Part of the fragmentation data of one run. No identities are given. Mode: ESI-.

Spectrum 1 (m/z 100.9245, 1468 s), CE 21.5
mz | Height
:--- | :---
99.9242 | 349
100.9245 | 399
100.9321 | 999
100.9441 | 155

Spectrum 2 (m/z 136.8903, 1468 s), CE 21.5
mz | Height
:--- | :---
64.9332 | 30
69.8803 | 32
85.0787 | 30
93.0330 | 135
93.0442 | 86
136.8904 | 999

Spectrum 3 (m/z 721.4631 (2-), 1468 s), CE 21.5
mz | Height
:--- | :---
152.9944 | 80
277.2170 | 914
278.2205 | 81
279.2328 | 999
280.2362 | 150
281.2494 | 103
413.2095 | 416
414.2109 | 65
415.2231 | 372
721.4627 | 109
1123.1716 | 58
1163.6782 | 92
1164.6670 | 91
1165.7123 | 81

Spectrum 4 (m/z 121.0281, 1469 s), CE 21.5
mz | Height
:--- | :---
58.7792 | 34
60.4699 | 30
70.8351 | 141
85.7336 | 24
95.0174 | 31
97.8307 | 31
121.0281 | 999

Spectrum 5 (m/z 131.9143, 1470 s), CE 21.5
mz | Height
:--- | :---
65.9749 | 24
99.9244 | 117
100.9319 | 64
115.9193 | 999
120.0355 | 21

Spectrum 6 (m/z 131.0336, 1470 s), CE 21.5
mz | Height
:--- | :---
70.9029 | 577
70.9071 | 253
87.0435 | 722
99.9243 | 428
113.9248 | 999
131.0338 | 258

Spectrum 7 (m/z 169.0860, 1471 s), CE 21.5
mz | Height
:--- | :---
57.9593 | 60
71.0487 | 63
125.0957 | 999
169.0856 | 334

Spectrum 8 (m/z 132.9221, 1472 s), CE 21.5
mz | Height
:--- | :---
100.9321 | 70
115.9193 | 999
116.9195 | 48
116.9268 | 11
132.9220 | 194

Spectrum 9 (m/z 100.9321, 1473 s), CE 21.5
mz | Height
:--- | :---
99.9243 | 322
100.8886 | 6
100.9245 | 355
100.9321 | 999
100.9442 | 159

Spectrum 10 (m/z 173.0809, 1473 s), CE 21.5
mz | Height
:--- | :---
59.0122 | 48
90.9489 | 44
111.0801 | 499
115.9195 | 41
129.8781 | 63
173.0809 | 999

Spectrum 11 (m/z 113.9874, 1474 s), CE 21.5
mz | Height
:--- | :---
57.0330 | 20
59.0486 | 44
68.9942 | 999
69.9975 | 852
70.9436 | 102
70.9477 | 34
97.9297 | 86
110.8734 | 19
113.9874 | 168

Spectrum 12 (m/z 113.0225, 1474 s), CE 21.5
mz | Height
:--- | :---
59.0486 | 16
68.9942 | 999

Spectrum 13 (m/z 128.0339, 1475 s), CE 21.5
mz | Height
:--- | :---
59.4725 | 125
61.7789 | 118
71.2090 | 218
71.2142 | 431
71.2176 | 222
96.3650 | 115
103.0742 | 123
119.7796 | 149
128.0341 | 999

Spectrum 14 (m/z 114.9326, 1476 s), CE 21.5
mz | Height
:--- | :---
55.9188 | 24
68.9942 | 393
69.8904 | 138
69.8947 | 189
97.9298 | 97
99.9243 | 546
114.9326 | 999

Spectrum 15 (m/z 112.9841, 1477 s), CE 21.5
mz | Height
:--- | :---
59.0487 | 15
68.9942 | 999
70.9458 | 12
112.9841 | 96

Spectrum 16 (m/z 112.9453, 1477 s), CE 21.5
mz | Height
:--- | :---
59.0487 | 16
68.9942 | 999

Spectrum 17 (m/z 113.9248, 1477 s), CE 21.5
mz | Height
:--- | :---
57.0329 | 28
59.0487 | 36
61.0192 | 18
67.0448 | 20
68.9942 | 999
69.9975 | 881
70.9636 | 22
71.0334 | 100
97.9297 | 87
113.9248 | 633

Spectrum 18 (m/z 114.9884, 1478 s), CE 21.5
mz | Height
:--- | :---
52.8926 | 36
68.9942 | 667
70.0072 | 504
97.9295 | 135
99.9243 | 999
114.9885 | 99

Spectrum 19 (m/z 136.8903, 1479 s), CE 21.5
mz | Height
:--- | :---
54.9040 | 21
73.0991 | 19
93.0328 | 80
93.0440 | 45
136.8904 | 999

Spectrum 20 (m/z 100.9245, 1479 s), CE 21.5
mz | Height
:--- | :---
92.9752 | 22
100.9245 | 999

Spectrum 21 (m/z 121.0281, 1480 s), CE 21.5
mz | Height
:--- | :---
68.9558 | 36
94.0281 | 47
114.0218 | 37
121.0280 | 999

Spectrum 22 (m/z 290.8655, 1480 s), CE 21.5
mz | Height
:--- | :---
164.8879 | 93
247.1704 | 89
258.8501 | 122
258.8752 | 999

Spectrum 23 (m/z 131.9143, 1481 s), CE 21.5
mz | Height
:--- | :---
54.9623 | 20
83.1022 | 20
99.9245 | 104
100.9323 | 30
115.9192 | 999

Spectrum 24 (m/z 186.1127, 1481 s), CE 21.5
mz | Height
:--- | :---
55.9474 | 49
125.0959 | 795
142.8970 | 184
158.8924 | 293
186.1123 | 999

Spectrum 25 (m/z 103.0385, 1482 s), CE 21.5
mz | Height
:--- | :---
57.0331 | 999
59.0486 | 348
103.0385 | 227

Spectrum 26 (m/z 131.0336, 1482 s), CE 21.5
mz | Height
:--- | :---
71.0648 | 391
71.0690 | 333
85.0640 | 143
87.0435 | 547
99.9243 | 434
113.9248 | 999
131.0336 | 191

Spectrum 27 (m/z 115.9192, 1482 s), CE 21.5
mz | Height
:--- | :---
99.9242 | 123
115.9193 | 999

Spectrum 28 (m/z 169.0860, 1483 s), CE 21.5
mz | Height
:--- | :---
52.9357 | 55
71.0484 | 99
88.9234 | 60
125.0601 | 75
125.0957 | 999
134.8926 | 68
169.0863 | 196

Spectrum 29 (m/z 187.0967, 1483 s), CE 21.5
mz | Height
:--- | :---
113.9245 | 31
115.9193 | 23
125.0958 | 404
142.8972 | 93
143.8975 | 85
158.8923 | 113
159.8926 | 140
187.0966 | 999

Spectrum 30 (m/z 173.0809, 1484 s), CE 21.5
mz | Height
:--- | :---
53.0056 | 39
71.0034 | 195
111.0800 | 480
129.8778 | 126
159.9529 | 51
173.0809 | 999

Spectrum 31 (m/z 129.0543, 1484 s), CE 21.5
mz | Height
:--- | :---
70.0379 | 375
85.0278 | 999
101.0230 | 521

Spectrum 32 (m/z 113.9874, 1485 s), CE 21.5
mz | Height
:--- | :---
57.0329 | 33
59.0486 | 40
68.9942 | 999
69.9975 | 835
97.9296 | 39
113.9876 | 169

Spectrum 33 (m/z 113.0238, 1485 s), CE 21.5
mz | Height
:--- | :---
59.0487 | 13
68.9942 | 999

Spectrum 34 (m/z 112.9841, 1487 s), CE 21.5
mz | Height
:--- | :---
59.0487 | 13
68.9942 | 999
70.4797 | 20
112.9841 | 99

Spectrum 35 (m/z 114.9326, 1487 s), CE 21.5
mz | Height
:--- | :---
68.9941 | 382
77.0966 | 24
95.1325 | 28
97.9297 | 107
99.9242 | 443
114.9326 | 999

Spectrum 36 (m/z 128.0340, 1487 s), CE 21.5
mz | Height
:--- | :---
51.3470 | 121
63.2789 | 126
70.8705 | 767
80.6852 | 118
92.3905 | 135
94.8226 | 109
97.5015 | 117
108.3616 | 109
112.9039 | 103
115.4140 | 119
128.0340 | 999

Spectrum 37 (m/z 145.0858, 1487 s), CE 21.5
mz | Height
:--- | :---
53.9166 | 11
83.0487 | 40
99.9241 | 34
100.9321 | 484
101.0593 | 43
101.9322 | 49
115.9193 | 999
116.9193 | 94
116.9272 | 45
145.0855 | 20

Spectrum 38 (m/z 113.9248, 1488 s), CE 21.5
mz | Height
:--- | :---
59.0486 | 29
68.9942 | 999
69.9975 | 935
71.0333 | 52
71.0373 | 58
75.9108 | 21
80.1164 | 17
97.9299 | 108
113.9248 | 796

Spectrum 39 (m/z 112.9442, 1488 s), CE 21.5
mz | Height
:--- | :---
59.0486 | 17
68.9942 | 999

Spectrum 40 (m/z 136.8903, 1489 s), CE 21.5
mz | Height
:--- | :---
74.0534 | 26
93.0330 | 130
93.0443 | 62
96.0416 | 27
136.8904 | 999

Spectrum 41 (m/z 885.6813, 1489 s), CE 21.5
mz | Height
:--- | :---
62.9284 | 161
71.0676 | 999
87.0589 | 155
143.0540 | 193
199.9756 | 191
269.9268 | 188
493.1854 | 200

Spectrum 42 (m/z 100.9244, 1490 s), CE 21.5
mz | Height
:--- | :---
80.9256 | 22
100.9245 | 999

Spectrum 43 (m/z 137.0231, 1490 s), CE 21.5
mz | Height
:--- | :---
69.0948 | 184
93.0330 | 916
93.0442 | 588
137.0238 | 999

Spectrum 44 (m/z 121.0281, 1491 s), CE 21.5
mz | Height
:--- | :---
55.7206 | 24
63.8329 | 25
69.8371 | 265
69.8413 | 83
79.7221 | 27
98.9166 | 28
115.5101 | 28
118.3975 | 24
121.0281 | 999

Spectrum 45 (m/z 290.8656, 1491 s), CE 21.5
mz | Height
:--- | :---
52.8960 | 58
62.0497 | 54
67.0637 | 55
110.9622 | 53
128.9778 | 51
145.0603 | 64
164.8884 | 103
258.8757 | 999
269.1311 | 54
290.8676 | 64

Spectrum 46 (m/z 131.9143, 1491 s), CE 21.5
mz | Height
:--- | :---
50.9936 | 24
99.9241 | 96
100.9320 | 47
115.9193 | 999

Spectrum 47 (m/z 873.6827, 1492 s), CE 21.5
mz | Height
:--- | :---
285.7236 | 908
404.8414 | 956
454.7093 | 845
613.3213 | 999

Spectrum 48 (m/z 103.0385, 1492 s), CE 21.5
mz | Height
:--- | :---
57.0331 | 999
59.0485 | 219
61.9869 | 98
100.9243 | 139
103.0385 | 279

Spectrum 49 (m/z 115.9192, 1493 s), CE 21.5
mz | Height
:--- | :---
99.9243 | 111
115.9193 | 999

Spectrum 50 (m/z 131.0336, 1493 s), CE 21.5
mz | Height
:--- | :---
82.0770 | 142
85.0643 | 198
87.0436 | 919
95.0312 | 176
99.9242 | 453
113.9244 | 999
131.0337 | 265

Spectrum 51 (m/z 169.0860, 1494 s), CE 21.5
mz | Height
:--- | :---
59.0751 | 68
62.9654 | 68
65.9708 | 59
125.0957 | 999
160.8707 | 70
169.0858 | 415

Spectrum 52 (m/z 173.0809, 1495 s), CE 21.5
mz | Height
:--- | :---
59.0122 | 52
70.9997 | 66
71.0038 | 145
98.9769 | 42
99.9239 | 78
111.0801 | 498
117.1104 | 31
129.8780 | 73
151.0143 | 38
161.9005 | 44
173.0809 | 999

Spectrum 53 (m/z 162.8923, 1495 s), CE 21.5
mz | Height
:--- | :---
118.9236 | 37
118.9910 | 51
119.0491 | 45
150.1491 | 40
156.0180 | 34
162.8925 | 999

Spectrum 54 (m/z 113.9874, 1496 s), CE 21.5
mz | Height
:--- | :---
59.0485 | 31
68.9942 | 999
69.9975 | 840
70.9432 | 94
70.9473 | 37
97.9297 | 78
113.9874 | 186

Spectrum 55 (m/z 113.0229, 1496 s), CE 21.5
mz | Height
:--- | :---
59.0487 | 18
68.9942 | 999

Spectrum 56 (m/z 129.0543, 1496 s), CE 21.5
mz | Height
:--- | :---
52.0114 | 277
71.0635 | 298
85.0278 | 999
101.0230 | 462
106.8761 | 344

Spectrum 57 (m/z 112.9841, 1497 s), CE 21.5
mz | Height
:--- | :---
59.0487 | 12
68.9942 | 999
70.4784 | 20
112.9841 | 99

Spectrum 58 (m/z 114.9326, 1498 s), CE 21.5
mz | Height
:--- | :---
61.9412 | 21
68.9942 | 362
97.9296 | 92
99.9243 | 529
114.9327 | 999

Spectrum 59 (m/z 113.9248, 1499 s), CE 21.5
mz | Height
:--- | :---
57.0329 | 21
59.0486 | 40
68.9942 | 999
69.9975 | 944
71.0352 | 102
97.9298 | 55
113.9248 | 605

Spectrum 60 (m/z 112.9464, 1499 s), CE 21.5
mz | Height
:--- | :---
59.0488 | 14
68.9942 | 999

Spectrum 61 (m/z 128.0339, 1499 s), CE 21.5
mz | Height
:--- | :---
52.4708 | 123
68.4769 | 135
71.2055 | 174
71.2140 | 557
71.2176 | 310
98.8020 | 124
108.0977 | 126
128.0340 | 999

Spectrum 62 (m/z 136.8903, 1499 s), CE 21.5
mz | Height
:--- | :---
51.9856 | 27
70.9092 | 132
93.0331 | 84
93.0442 | 55
136.8904 | 999

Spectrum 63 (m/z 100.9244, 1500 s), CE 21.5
mz | Height
:--- | :---
71.0661 | 117
100.9245 | 999

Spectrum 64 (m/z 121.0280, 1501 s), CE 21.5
mz | Height
:--- | :---
66.5015 | 27
70.3117 | 70
70.3160 | 194
77.2260 | 28
94.0279 | 33
121.0280 | 999

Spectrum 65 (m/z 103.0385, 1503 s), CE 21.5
mz | Height
:--- | :---
57.0331 | 999
59.0487 | 182
83.8683 | 116
103.0385 | 246

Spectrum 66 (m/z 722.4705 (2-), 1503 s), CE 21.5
mz | Height
:--- | :---
152.9948 | 47
277.2170 | 258
279.2328 | 999
280.2365 | 89
413.2097 | 162
414.2122 | 31
415.2254 | 300
416.2275 | 43
591.3545 | 70
591.8547 | 34
722.4670 | 145
751.4904 | 39
1165.7167 | 112
1166.7083 | 35

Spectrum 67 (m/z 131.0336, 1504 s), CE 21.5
mz | Height
:--- | :---
71.0638 | 318
71.0673 | 999
85.0644 | 208
87.0436 | 820
99.9243 | 365
113.9247 | 813
124.9274 | 172
131.0336 | 386

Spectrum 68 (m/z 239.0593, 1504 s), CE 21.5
mz | Height
:--- | :---
71.0082 | 35
82.9431 | 40
195.1383 | 220
223.0278 | 999
239.0615 | 41

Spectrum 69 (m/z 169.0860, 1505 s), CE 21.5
mz | Height
:--- | :---
97.0644 | 102
123.0801 | 85
125.0959 | 999
169.0860 | 380

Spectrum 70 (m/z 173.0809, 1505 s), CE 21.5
mz | Height
:--- | :---
59.0123 | 69
89.0427 | 37
99.0078 | 42
111.0800 | 636
129.0908 | 51
155.8076 | 41
173.0807 | 999

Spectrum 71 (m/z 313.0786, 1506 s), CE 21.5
mz | Height
:--- | :---
75.0071 | 185
91.0205 | 999
224.8120 | 45

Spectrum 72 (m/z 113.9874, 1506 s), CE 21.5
mz | Height
:--- | :---
57.0329 | 26
68.9942 | 999
69.9975 | 859
70.9242 | 140
97.9297 | 51
113.9876 | 174

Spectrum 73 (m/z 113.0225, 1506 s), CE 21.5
mz | Height
:--- | :---
59.0486 | 15
68.9942 | 999

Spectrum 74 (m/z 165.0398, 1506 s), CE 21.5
mz | Height
:--- | :---
121.0282 | 424
149.0081 | 999
165.0407 | 699

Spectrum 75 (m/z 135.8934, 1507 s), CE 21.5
mz | Height
:--- | :---
62.3529 | 40
64.4236 | 45
71.0156 | 242
71.7760 | 39
100.2481 | 42
135.8934 | 999

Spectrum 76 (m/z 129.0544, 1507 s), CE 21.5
mz | Height
:--- | :---
70.5037 | 275
70.5078 | 999
85.0279 | 331

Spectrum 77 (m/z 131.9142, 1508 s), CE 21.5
mz | Height
:--- | :---
60.8694 | 28
71.2137 | 122
71.2177 | 68
97.2681 | 31
99.9242 | 66
100.9324 | 33
101.1963 | 32
111.4828 | 31
115.9192 | 999

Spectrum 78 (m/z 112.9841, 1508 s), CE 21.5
mz | Height
:--- | :---
59.0486 | 11
68.9942 | 999
70.4798 | 16
112.9841 | 96

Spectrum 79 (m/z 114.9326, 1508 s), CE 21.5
mz | Height
:--- | :---
68.9942 | 503
86.8656 | 37
97.9297 | 101
99.9243 | 349
99.9899 | 30
114.9326 | 999

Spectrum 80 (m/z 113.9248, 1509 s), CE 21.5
mz | Height
:--- | :---
68.9942 | 999
69.9975 | 841
70.9231 | 84
70.9276 | 89
97.9298 | 75
113.9248 | 534

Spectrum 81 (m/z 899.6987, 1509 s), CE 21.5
mz | Height
:--- | :---
67.0199 | 711
299.8671 | 819
313.3683 | 999
361.9980 | 892
449.3567 | 989
530.5535 | 901

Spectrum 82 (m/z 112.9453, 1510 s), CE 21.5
mz | Height
:--- | :---
59.0487 | 16
68.9942 | 999

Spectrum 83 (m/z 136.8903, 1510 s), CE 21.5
mz | Height
:--- | :---
59.8988 | 29
71.0327 | 66
71.0370 | 111
93.0329 | 122
93.0443 | 75
136.8905 | 999

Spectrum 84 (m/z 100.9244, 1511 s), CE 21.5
mz | Height
:--- | :---
61.9237 | 24
100.9245 | 999

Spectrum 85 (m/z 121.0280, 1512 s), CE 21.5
mz | Height
:--- | :---
52.9956 | 35
60.3623 | 31
69.8161 | 375
69.8203 | 66
84.8135 | 30
121.0280 | 999

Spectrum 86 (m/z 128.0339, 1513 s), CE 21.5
mz | Height
:--- | :---
53.0297 | 216
53.2089 | 195
58.7994 | 210
61.6409 | 198
71.2098 | 274
71.2123 | 259
71.2158 | 694
71.2191 | 284
128.0342 | 999

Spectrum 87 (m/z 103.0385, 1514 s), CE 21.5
mz | Height
:--- | :---
57.0330 | 999
59.0486 | 272
103.0385 | 334

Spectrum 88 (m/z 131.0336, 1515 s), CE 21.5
mz | Height
:--- | :---
50.9869 | 121
71.0677 | 719
85.0641 | 269
87.0435 | 470
99.9242 | 335
113.9247 | 999
131.0331 | 292

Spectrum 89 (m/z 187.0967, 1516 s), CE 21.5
mz | Height
:--- | :---
78.0582 | 23
79.0584 | 21
99.9241 | 29
125.0957 | 442
126.0993 | 27
142.8970 | 72
143.8976 | 109
158.8923 | 123
159.8927 | 197
187.0966 | 999

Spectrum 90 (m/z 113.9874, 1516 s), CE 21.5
mz | Height
:--- | :---
53.9438 | 18
59.0484 | 23
68.9942 | 999
69.9975 | 892
70.9649 | 23
77.0900 | 16
79.8685 | 18
81.9347 | 18
97.9296 | 55
113.9874 | 210

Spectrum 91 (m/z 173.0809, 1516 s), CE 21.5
mz | Height
:--- | :---
70.9026 | 93
70.9069 | 208
77.9536 | 33
80.9576 | 38
99.9244 | 41
111.0801 | 576
116.9273 | 44
129.8776 | 152
135.9810 | 39
173.0810 | 999

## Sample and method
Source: Solanum lycopersicum
Mass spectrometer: Thermo Q Exactive Plus Orbitrap
Preparation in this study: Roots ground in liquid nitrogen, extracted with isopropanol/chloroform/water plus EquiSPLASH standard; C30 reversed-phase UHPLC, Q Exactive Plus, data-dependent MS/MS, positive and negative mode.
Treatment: control (no waterlogging)
Strain: Moneymaker
Method: C30 reversed phase, negative mode
Extract: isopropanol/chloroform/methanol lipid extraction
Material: roots
Data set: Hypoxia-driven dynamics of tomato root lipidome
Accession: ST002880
